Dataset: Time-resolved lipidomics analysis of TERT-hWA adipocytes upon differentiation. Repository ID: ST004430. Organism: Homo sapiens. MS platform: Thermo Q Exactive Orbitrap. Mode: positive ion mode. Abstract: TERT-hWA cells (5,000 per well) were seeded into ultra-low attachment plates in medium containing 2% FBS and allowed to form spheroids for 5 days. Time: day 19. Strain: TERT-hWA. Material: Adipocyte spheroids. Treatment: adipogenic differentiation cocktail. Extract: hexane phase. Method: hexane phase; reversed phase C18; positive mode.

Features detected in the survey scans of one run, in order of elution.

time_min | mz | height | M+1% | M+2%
24.04 | 568.326 | 4.7e4 | - | -
24.04 | 497.832 | 4.5e4 | - | -
24.04 | 361.856 | 4.2e4 | - | -
24.04 | 378.213 | 4.2e4 | - | -
24.09 | 588.553 | 6.2e4 | - | -
24.09 | 291.872 | 5.2e4 | - | -
24.09 | 316.212 | 4.8e4 | - | -
24.09 | 463.132 | 4.4e4 | - | -
24.18 | 832.242 | 4.3e4 | - | -
24.18 | 311.220 | 4.2e4 | - | -
24.22 | 355.289 | 4.1e4 | - | -
24.22 | 310.200 | 4.0e4 | - | -
24.27 | 701.256 | 5.7e4 | - | -
24.27 | 516.427 | 5.2e4 | - | -
24.27 | 762.822 | 4.2e4 | - | -
24.31 | 305.172 | 5.2e4 | - | -
24.31 | 385.292 | 4.7e4 | - | -
24.31 | 368.265 | 4.6e4 | - | -
24.31 | 334.186 | 4.6e4 | - | -
24.36 | 641.839 | 8.4e4 | - | -
24.36 | 295.116 | 4.0e4 | - | -
24.40 | 934.881 | 2.2e5 | 75 | -
24.40 | 939.837 | 1.8e5 | 68 | -
24.40 | 274.171 | 7.6e4 | - | -
24.40 | 356.389 | 4.9e4 | - | -
24.40 | 328.248 | 3.8e4 | - | -
24.49 | 332.332 | 4.8e4 | - | -
24.49 | 349.237 | 4.7e4 | - | -
24.49 | 293.136 | 3.7e4 | - | -
24.53 | 454.294 | 5.3e4 | - | -
24.58 | 316.212 | 4.5e4 | - | -
24.58 | 286.274 | 4.3e4 | - | -
24.58 | 311.221 | 4.0e4 | - | -
24.58 | 369.298 | 3.7e4 | - | -
24.62 | 462.147 | 6.9e4 | - | -
24.62 | 777.814 | 5.6e4 | - | -
24.62 | 308.207 | 4.9e4 | - | -
24.62 | 263.685 | 4.9e4 | - | -
24.62 | 352.234 | 4.5e4 | - | -
24.62 | 297.131 | 4.2e4 | - | -
24.62 | 399.179 | 4.2e4 | - | -
24.67 | 256.080 | 4.9e4 | - | -
24.71 | 283.176 | 5.2e4 | - | -
24.71 | 327.178 | 4.6e4 | - | -
24.71 | 355.289 | 4.4e4 | - | -
24.75 | 908.865 | 5.4e4 | - | -
24.75 | 538.145 | 4.0e4 | - | -
24.80 | 439.872 | 5.6e4 | - | -
24.80 | 304.176 | 5.0e4 | - | -
24.80 | 516.427 | 4.6e4 | - | -
24.80 | 787.842 | 4.3e4 | - | -
24.80 | 478.927 | 4.2e4 | - | -
24.80 | 378.213 | 4.1e4 | - | -
24.84 | 604.791 | 5.6e4 | - | -
24.84 | 988.929 | 5.5e4 | - | -
24.84 | 317.305 | 4.9e4 | - | -
24.84 | 368.265 | 4.3e4 | - | -
24.84 | 274.189 | 4.3e4 | - | -
24.84 | 421.889 | 3.9e4 | - | -
24.84 | 341.930 | 3.7e4 | - | -
24.89 | 325.163 | 5.3e4 | - | -
24.89 | 278.269 | 4.1e4 | - | -
24.89 | 297.279 | 4.0e4 | - | -
24.93 | 555.467 | 4.6e4 | - | -
24.93 | 257.175 | 4.0e4 | - | -
24.93 | 330.264 | 3.9e4 | - | -
24.98 | 585.376 | 4.2e4 | - | -
25.02 | 385.154 | 6.0e4 | - | -
25.02 | 385.292 | 5.5e4 | - | -
25.02 | 300.254 | 4.7e4 | - | -
25.06 | 504.849 | 5.7e4 | - | -
25.06 | 284.222 | 3.9e4 | - | -
25.06 | 666.688 | 3.7e4 | - | -
25.11 | 470.333 | 4.3e4 | - | -
25.11 | 287.147 | 3.9e4 | - | -
25.15 | 670.838 | 5.2e4 | - | -
25.15 | 368.426 | 4.5e4 | - | -
25.24 | 962.912 | 1.3e5 | 68 | -
25.24 | 967.868 | 9.6e4 | 54 | -
25.24 | 297.169 | 4.5e4 | - | -
25.24 | 334.186 | 4.1e4 | - | -
25.24 | 377.269 | 3.7e4 | - | -
25.24 | 310.913 | 3.5e4 | - | -
25.29 | 463.131 | 4.9e4 | - | -
25.29 | 317.194 | 3.9e4 | - | -
25.33 | 297.279 | 4.2e4 | - | -
25.38 | 571.436 | 6.0e4 | - | -
25.38 | 379.253 | 4.4e4 | - | -
25.42 | 368.292 | 5.1e4 | - | -
25.47 | 281.136 | 4.5e4 | - | -
25.47 | 507.860 | 4.4e4 | - | -
25.47 | 330.170 | 4.3e4 | - | -
25.47 | 832.242 | 4.2e4 | - | -
25.47 | 325.221 | 4.0e4 | - | -
25.51 | 464.293 | 4.4e4 | - | -
25.51 | 363.311 | 3.9e4 | - | -
25.51 | 279.194 | 3.7e4 | - | -
25.55 | 323.147 | 5.5e4 | - | -
25.55 | 429.319 | 4.8e4 | - | -
25.55 | 256.080 | 4.1e4 | - | -
25.60 | 305.245 | 4.7e4 | - | -
25.60 | 936.897 | 4.3e4 | - | -
25.60 | 309.131 | 3.6e4 | - | -
25.65 | 602.851 | 7.0e4 | - | -
25.69 | 369.298 | 4.8e4 | - | -
25.69 | 349.237 | 4.3e4 | - | -
25.73 | 520.437 | 4.7e4 | - | -
25.73 | 553.198 | 4.4e4 | - | -
25.73 | 284.222 | 4.4e4 | - | -
25.73 | 317.136 | 4.3e4 | - | -
25.78 | 680.867 | 5.0e4 | - | -
25.78 | 498.401 | 4.4e4 | - | -
25.78 | 332.897 | 4.1e4 | - | -
25.83 | 309.168 | 4.9e4 | - | -
25.83 | 485.360 | 4.2e4 | - | -
25.87 | 409.918 | 4.7e4 | - | -
25.87 | 368.425 | 4.4e4 | - | -
25.96 | 362.759 | 5.5e4 | - | -
25.96 | 271.190 | 5.0e4 | - | -
25.96 | 330.264 | 4.8e4 | - | -
25.96 | 385.292 | 4.7e4 | - | -
25.96 | 672.778 | 4.3e4 | - | -
26.00 | 497.831 | 4.9e4 | - | -
26.00 | 356.389 | 4.3e4 | - | -
26.05 | 478.927 | 4.3e4 | - | -
26.05 | 293.136 | 4.3e4 | - | -
26.05 | 309.131 | 3.9e4 | - | -
26.09 | 315.150 | 4.9e4 | - | -
26.09 | 631.810 | 4.8e4 | - | -
26.09 | 322.223 | 3.7e4 | - | -
26.13 | 258.170 | 5.0e4 | - | -
26.13 | 257.175 | 4.4e4 | - | -
26.13 | 278.269 | 4.3e4 | - | -
26.13 | 288.217 | 3.7e4 | - | -
26.22 | 434.781 | 6.3e4 | - | -
26.22 | 425.907 | 5.1e4 | - | -
26.22 | 507.860 | 4.1e4 | - | -
26.22 | 307.225 | 3.9e4 | - | -
26.27 | 536.804 | 6.9e4 | - | -
26.31 | 513.372 | 7.7e4 | - | -
26.31 | 402.358 | 4.8e4 | - | -
26.31 | 538.145 | 4.8e4 | - | -
26.36 | 563.822 | 6.3e4 | - | -
26.36 | 283.176 | 5.0e4 | - | -
26.36 | 304.300 | 4.6e4 | - | -
26.40 | 612.880 | 6.8e4 | - | -
26.40 | 341.930 | 5.3e4 | - | -
26.40 | 305.245 | 5.0e4 | - | -
26.40 | 368.425 | 4.7e4 | - | -
26.44 | 538.801 | 6.5e4 | - | -
26.44 | 317.136 | 4.4e4 | - | -
26.44 | 670.838 | 4.3e4 | - | -
26.49 | 287.147 | 5.0e4 | - | -
26.49 | 368.265 | 4.5e4 | - | -
26.49 | 286.274 | 4.3e4 | - | -
26.53 | 322.223 | 4.3e4 | - | -
26.58 | 400.885 | 6.7e4 | - | -
26.58 | 363.311 | 4.7e4 | - | -
26.58 | 519.361 | 4.6e4 | - | -
26.58 | 252.051 | 4.5e4 | - | -
26.58 | 362.216 | 4.4e4 | - | -
26.58 | 257.211 | 4.4e4 | - | -
26.58 | 493.895 | 3.8e4 | - | -
26.62 | 255.196 | 9.3e4 | - | -
26.62 | 409.918 | 4.9e4 | - | -
26.66 | 521.383 | 4.5e4 | - | -
26.71 | 371.885 | 5.2e4 | - | -
26.75 | 701.256 | 5.9e4 | - | -
26.75 | 289.178 | 5.7e4 | - | -
26.75 | 498.401 | 5.1e4 | - | -
26.80 | 448.351 | 8.3e4 | - | -
26.80 | 341.094 | 4.4e4 | - | -
26.84 | 613.183 | 8.6e4 | - | -
26.84 | 772.274 | 8.0e4 | 76 | -
26.84 | 419.352 | 5.6e4 | - | -
26.84 | 551.515 | 5.6e4 | - | -
26.84 | 539.165 | 4.1e4 | - | -
26.88 | 402.825 | 9.6e4 | - | -
26.88 | 258.170 | 6.1e4 | - | -
26.88 | 328.248 | 4.8e4 | - | -
26.88 | 284.222 | 4.6e4 | - | -
26.88 | 371.101 | 4.1e4 | - | -
26.88 | 751.564 | 4.1e4 | - | -
26.88 | 279.143 | 4.0e4 | - | -
26.93 | 700.256 | 1.1e5 | - | -
26.93 | 553.198 | 5.2e4 | - | -
26.93 | 310.201 | 4.6e4 | - | -
26.93 | 307.189 | 4.4e4 | - | -
26.93 | 384.347 | 4.3e4 | - | -
26.93 | 280.176 | 4.2e4 | - | -
26.93 | 483.866 | 3.8e4 | - | -
26.97 | 381.341 | 6.5e4 | - | -
26.97 | 295.263 | 5.0e4 | - | -
27.02 | 527.365 | 1.8e5 | - | -
27.02 | 626.237 | 9.1e4 | - | -
27.02 | 456.847 | 7.5e4 | - | -
27.02 | 850.786 | 5.6e4 | - | -
27.02 | 876.801 | 5.1e4 | - | -
27.02 | 539.543 | 4.6e4 | - | -
27.02 | 257.175 | 4.6e4 | - | -
27.02 | 399.347 | 4.1e4 | - | -
27.06 | 328.012 | 2.4e5 | - | -
27.06 | 330.009 | 2.1e5 | - | -
27.06 | 552.198 | 1.1e5 | - | -
27.06 | 295.116 | 4.9e4 | - | -
27.10 | 372.320 | 1.6e5 | - | -
27.10 | 356.279 | 1.3e5 | - | -
27.10 | 293.210 | 7.2e4 | - | -
27.10 | 297.279 | 5.4e4 | - | -
27.10 | 365.346 | 5.3e4 | - | -
27.10 | 567.574 | 4.8e4 | - | -
27.15 | 263.685 | 1.2e5 | - | -
27.15 | 516.427 | 7.8e4 | - | -
27.15 | 493.445 | 6.0e4 | - | -
27.15 | 308.207 | 5.7e4 | - | -
27.15 | 339.289 | 4.5e4 | - | -
27.19 | 351.912 | 2.0e5 | - | -
27.19 | 365.919 | 1.1e5 | - | -
27.19 | 531.478 | 8.9e4 | - | -
27.19 | 357.147 | 8.2e4 | - | -
27.19 | 336.902 | 6.1e4 | - | -
27.19 | 389.346 | 6.0e4 | - | -
27.19 | 585.376 | 5.4e4 | - | -
27.19 | 281.211 | 4.9e4 | - | -
27.19 | 257.211 | 4.3e4 | - | -
27.24 | 556.443 | 2.1e5 | - | -
27.24 | 459.303 | 2.1e5 | - | -
27.24 | 445.637 | 1.7e5 | 95 | -
27.24 | 251.000 | 1.7e5 | - | -
27.24 | 251.200 | 1.5e5 | - | -
27.28 | 289.274 | 1.9e5 | - | -
27.28 | 433.332 | 1.3e5 | - | -
27.28 | 287.962 | 7.3e4 | - | -
27.28 | 332.897 | 7.2e4 | - | -
27.28 | 283.116 | 5.7e4 | - | -
27.28 | 268.199 | 5.6e4 | - | -
27.28 | 316.212 | 5.0e4 | - | -
27.28 | 332.331 | 4.7e4 | - | -
27.28 | 588.553 | 4.6e4 | - | -
27.28 | 555.177 | 4.3e4 | - | -
27.28 | 293.136 | 4.0e4 | - | -
27.32 | 335.221 | 1.0e5 | - | -
27.32 | 318.191 | 8.9e4 | - | -
27.32 | 849.774 | 5.9e4 | - | -
27.32 | 330.264 | 5.8e4 | - | -
27.32 | 761.221 | 5.1e4 | - | -
27.32 | 458.844 | 4.7e4 | - | -
27.32 | 254.824 | 4.5e4 | - | -
27.32 | 263.164 | 3.9e4 | - | -
27.37 | 256.851 | 1.3e5 | - | -
27.37 | 279.180 | 1.2e5 | - | -
27.37 | 504.348 | 9.3e4 | - | -
27.37 | 291.872 | 7.5e4 | - | -
27.37 | 824.770 | 6.0e4 | - | -
27.37 | 407.846 | 5.5e4 | - | -
27.37 | 391.258 | 4.6e4 | - | -
27.41 | 320.872 | 1.2e5 | 46 | -
27.41 | 594.602 | 7.3e4 | - | -
27.41 | 446.305 | 6.6e4 | - | -
27.41 | 666.688 | 5.7e4 | - | -
27.41 | 326.342 | 5.0e4 | - | -
27.41 | 590.552 | 4.6e4 | - | -
27.41 | 320.207 | 4.2e4 | - | -
27.41 | 279.143 | 4.2e4 | - | -
27.46 | 272.186 | 1.5e5 | - | -
27.46 | 363.172 | 1.3e5 | - | -
27.46 | 336.568 | 9.6e4 | - | -
27.46 | 295.227 | 9.3e4 | - | -
27.46 | 256.821 | 5.8e4 | - | -
27.46 | 277.178 | 5.8e4 | - | -
27.46 | 293.869 | 5.5e4 | - | -
27.46 | 444.878 | 4.8e4 | - | -
27.46 | 290.952 | 4.2e4 | - | -
27.50 | 479.393 | 9.0e4 | - | -
27.50 | 283.840 | 8.0e4 | - | -
27.50 | 380.827 | 5.9e4 | - | -
27.50 | 422.290 | 5.6e4 | - | -
27.50 | 500.244 | 5.6e4 | - | -
27.50 | 390.856 | 5.4e4 | - | -
27.50 | 832.241 | 5.4e4 | - | -
27.50 | 315.150 | 5.3e4 | - | -
27.50 | 538.145 | 4.7e4 | - | -
27.50 | 371.885 | 4.6e4 | - | -
27.50 | 309.131 | 4.5e4 | - | -
27.55 | 475.415 | 1.8e5 | 38 | -
27.55 | 261.243 | 1.0e5 | - | -
27.55 | 366.253 | 8.2e4 | - | -
27.55 | 646.460 | 7.2e4 | - | -
27.55 | 460.306 | 6.7e4 | - | -
27.55 | 378.831 | 5.9e4 | - | -
27.55 | 278.269 | 5.8e4 | - | -
27.59 | 289.932 | 1.7e5 | - | -
27.59 | 272.149 | 1.2e5 | - | -
27.59 | 265.180 | 1.0e5 | - | -
27.59 | 400.233 | 8.1e4 | - | -
27.59 | 563.371 | 6.5e4 | - | -
27.59 | 548.877 | 6.2e4 | - | -
27.59 | 352.234 | 5.5e4 | - | -
27.59 | 309.168 | 5.5e4 | - | -
27.59 | 520.437 | 5.3e4 | - | -
27.59 | 311.220 | 5.3e4 | - | -
27.59 | 295.190 | 4.5e4 | - | -
27.63 | 260.186 | 1.6e5 | - | -
27.63 | 285.243 | 7.7e4 | - | -
27.63 | 406.786 | 7.1e4 | - | -
27.63 | 298.246 | 5.5e4 | - | -
27.63 | 274.189 | 5.4e4 | - | -
27.63 | 355.282 | 5.0e4 | - | -
27.63 | 470.334 | 4.4e4 | - | -
27.63 | 259.206 | 4.1e4 | - | -
27.68 | 291.253 | 1.6e5 | - | -
27.68 | 319.225 | 1.5e5 | - | -
27.68 | 403.233 | 1.4e5 | - | -
27.68 | 352.248 | 1.3e5 | - | -
27.68 | 411.173 | 1.2e5 | - | -
27.68 | 257.191 | 1.1e5 | - | -
27.68 | 337.235 | 8.7e4 | - | -
27.68 | 253.216 | 8.2e4 | - | -
27.68 | 365.346 | 5.7e4 | - | -
27.68 | 327.178 | 5.3e4 | - | -
27.68 | 307.189 | 4.5e4 | - | -
27.68 | 341.094 | 4.3e4 | - | -
27.72 | 252.189 | 1.3e5 | - | -
27.72 | 322.869 | 9.5e4 | - | -
27.72 | 304.300 | 5.4e4 | - | -
27.72 | 297.169 | 5.1e4 | - | -
27.72 | 295.263 | 4.9e4 | - | -
27.77 | 492.442 | 1.7e5 | - | -
27.77 | 393.289 | 1.5e5 | - | -
27.77 | 285.965 | 8.1e4 | - | -
27.77 | 264.853 | 5.7e4 | - | -
27.77 | 488.395 | 5.4e4 | - | -
27.81 | 478.390 | 2.3e5 | - | -
27.81 | 420.320 | 1.7e5 | - | -
27.81 | 321.241 | 7.6e4 | - | -
27.81 | 263.082 | 7.4e4 | - | -
27.81 | 470.246 | 7.2e4 | - | -
27.81 | 405.849 | 7.0e4 | - | -
27.81 | 361.856 | 5.2e4 | - | -
27.81 | 291.194 | 4.7e4 | - | -
27.85 | 293.197 | 1.5e5 | - | -
27.85 | 279.232 | 1.3e5 | - | -
27.85 | 347.890 | 1.2e5 | - | -
27.85 | 498.401 | 5.6e4 | - | -
27.85 | 311.295 | 5.6e4 | - | -
27.85 | 334.479 | 5.6e4 | - | -
27.90 | 338.269 | 1.2e5 | - | -
27.90 | 330.170 | 5.7e4 | - | -
27.90 | 363.311 | 5.4e4 | - | -
27.90 | 290.160 | 5.3e4 | - | -
27.94 | 314.196 | 1.4e5 | - | -
27.94 | 667.951 | 6.8e4 | 77 | -
27.94 | 378.213 | 6.6e4 | - | -
27.94 | 377.269 | 5.3e4 | - | -
27.94 | 267.269 | 4.7e4 | - | -
27.94 | 385.292 | 4.7e4 | - | -
27.94 | 761.221 | 4.6e4 | - | -
27.99 | 548.376 | 8.7e4 | - | -
27.99 | 562.521 | 8.4e4 | - | -
27.99 | 330.301 | 6.4e4 | - | -
27.99 | 368.292 | 6.3e4 | - | -
27.99 | 504.850 | 6.3e4 | - | -
27.99 | 463.131 | 6.1e4 | - | -
27.99 | 520.437 | 5.5e4 | - | -
27.99 | 341.305 | 5.2e4 | - | -
28.03 | 255.121 | 6.4e4 | - | -
28.03 | 368.265 | 5.5e4 | - | -
28.03 | 257.175 | 5.4e4 | - | -
28.03 | 276.262 | 3.7e4 | - | -
28.07 | 399.250 | 9.5e4 | - | -
28.07 | 519.361 | 5.2e4 | - | -
28.12 | 414.313 | 1.6e5 | - | -
28.12 | 252.997 | 1.3e5 | - | -
28.12 | 257.100 | 6.6e4 | - | -
28.12 | 379.253 | 5.0e4 | - | -
28.12 | 672.526 | 4.4e4 | - | -
28.16 | 750.559 | 1.1e5 | - | -
28.16 | 371.163 | 9.0e4 | - | -
28.16 | 386.919 | 8.0e4 | - | -
28.16 | 281.843 | 7.4e4 | - | -
28.16 | 317.194 | 4.6e4 | - | -
28.16 | 291.157 | 4.4e4 | - | -
28.16 | 279.194 | 4.3e4 | - | -
28.21 | 264.254 | 1.9e5 | - | -
28.21 | 363.253 | 1.5e5 | - | -
28.21 | 327.179 | 5.4e4 | - | -
28.21 | 341.799 | 4.6e4 | - | -
28.21 | 668.453 | 3.9e4 | - | -
28.25 | 275.258 | 2.1e5 | - | -
28.25 | 370.129 | 1.2e5 | - | -
28.25 | 332.999 | 8.3e4 | - | -
28.25 | 754.338 | 5.6e4 | - | -
28.25 | 325.292 | 4.7e4 | - | -
28.29 | 255.159 | 1.9e5 | - | -
28.29 | 332.006 | 7.5e4 | - | -
28.29 | 349.237 | 5.7e4 | - | -
28.29 | 272.222 | 5.5e4 | - | -
28.34 | 384.347 | 5.3e4 | - | -
28.34 | 407.846 | 4.6e4 | - | -
28.34 | 254.824 | 4.4e4 | - | -
